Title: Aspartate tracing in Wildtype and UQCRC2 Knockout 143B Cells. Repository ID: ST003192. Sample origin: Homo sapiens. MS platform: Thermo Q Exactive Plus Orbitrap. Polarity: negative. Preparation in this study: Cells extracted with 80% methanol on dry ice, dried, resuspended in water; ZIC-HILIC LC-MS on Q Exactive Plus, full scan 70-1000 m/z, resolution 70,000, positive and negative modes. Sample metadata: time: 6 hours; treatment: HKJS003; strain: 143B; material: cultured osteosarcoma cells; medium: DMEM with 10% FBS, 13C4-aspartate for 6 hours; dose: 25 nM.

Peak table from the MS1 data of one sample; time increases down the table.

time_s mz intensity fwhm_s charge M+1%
539 187.024 7.0e4 22 - -
539 136.995 6.2e4 34 - -
539 100.039 6.1e4 46 - -
539 150.058 6.1e4 9 - -
539 77.968 3.5e4 17 - -
539 234.157 2.4e4 9 - -
539 498.133 3.7e4 11 1 38
539 318.090 2.8e4 11 - -
540 160.060 1.3e5 14 - -
540 315.068 8.3e4 9 - -
540 157.115 6.0e4 11 - -
540 357.133 5.3e4 13 - -
540 183.969 4.7e4 13 - -
540 336.998 4.5e4 10 - -
540 351.013 3.5e4 13 - -
540 350.016 3.4e4 9 - -
540 126.091 3.1e4 13 - -
540 99.080 3.1e4 6 - -
540 175.090 3.0e4 6 - -
540 317.057 2.5e4 6 - -
540 337.050 2.4e4 9 - -
541 334.125 7.6e4 13 - -
541 245.971 3.3e4 11 - -
542 118.032 1.5e5 23 - -
542 132.023 1.2e5 6 - -
542 217.082 5.0e4 14 - -
542 137.039 3.8e4 14 - -
542 132.085 3.1e4 9 - -
542 221.117 2.9e4 29 - -
542 301.159 2.6e4 33 1 14
542 343.075 2.3e4 11 - -
542 339.016 4.3e4 10 - -
543 115.039 2.3e5 72 - -
543 107.035 2.0e5 6 - -
543 300.049 1.3e5 17 - -
543 132.055 1.1e5 9 - -
543 335.002 1.1e5 10 - -
543 71.012 8.5e4 61 - -
543 84.008 4.8e4 56 - -
543 137.096 4.7e4 25 - -
543 321.086 2.7e4 36 - -
543 484.118 2.5e4 9 - -
544 301.065 2.3e5 9 1 12
544 305.078 1.0e5 9 - -
544 511.123 2.6e4 11 1 21
544 518.068 2.5e4 9 - -
545 138.046 7.8e4 12 - -
545 301.052 7.0e4 8 - -
545 83.024 5.6e4 6 - -
545 116.034 4.2e4 6 - -
545 136.862 3.6e4 12 - -
545 177.091 3.2e4 7 - -
545 317.038 2.8e4 10 - -
545 329.061 3.2e4 11 1 17
546 133.026 6.2e4 14 - -
546 206.957 5.3e4 13 - -
546 315.095 5.1e4 10 - -
546 428.026 3.2e4 16 - -
546 269.088 2.8e4 12 - -
546 272.054 2.8e4 10 - -
546 291.063 1.8e5 10 - -
546 326.996 3.4e4 11 - -
548 287.049 2.0e5 10 1 13
548 320.987 1.0e5 10 - -
548 125.899 7.8e4 9 - -
548 295.076 4.8e4 10 - -
548 127.039 3.6e4 12 - -
548 167.106 3.6e4 52 - -
548 346.055 3.5e4 16 - -
548 133.086 3.1e4 12 - -
548 474.146 3.0e4 13 - -
548 248.983 2.9e4 9 - -
548 303.023 2.8e4 9 - -
548 153.054 2.7e4 6 - -
548 141.018 2.6e4 14 - -
548 321.984 2.6e4 10 - -
548 287.037 4.3e4 9 1 11
548 307.036 2.7e4 9 - -
549 325.000 8.2e4 10 - -
549 304.060 7.4e4 16 - -
549 209.973 6.5e4 19 - -
549 291.050 5.1e4 7 - -
549 322.982 4.4e4 10 - -
549 231.955 4.1e4 6 - -
549 100.932 4.0e4 10 - -
549 115.919 3.9e4 12 - -
549 343.117 3.2e4 9 - -
549 132.038 3.1e4 10 - -
549 99.924 2.9e4 9 - -
549 203.019 2.5e4 10 - -
549 143.959 2.3e4 10 - -
549 247.093 5.3e4 18 - -
551 205.959 1.5e5 19 - -
551 154.011 1.2e5 13 - -
551 157.129 6.5e4 9 - -
551 136.890 3.9e4 36 - -
551 127.014 3.0e4 10 - -
551 119.034 2.8e4 23 - -
551 117.074 2.7e4 32 - -
551 478.090 2.5e4 9 - -
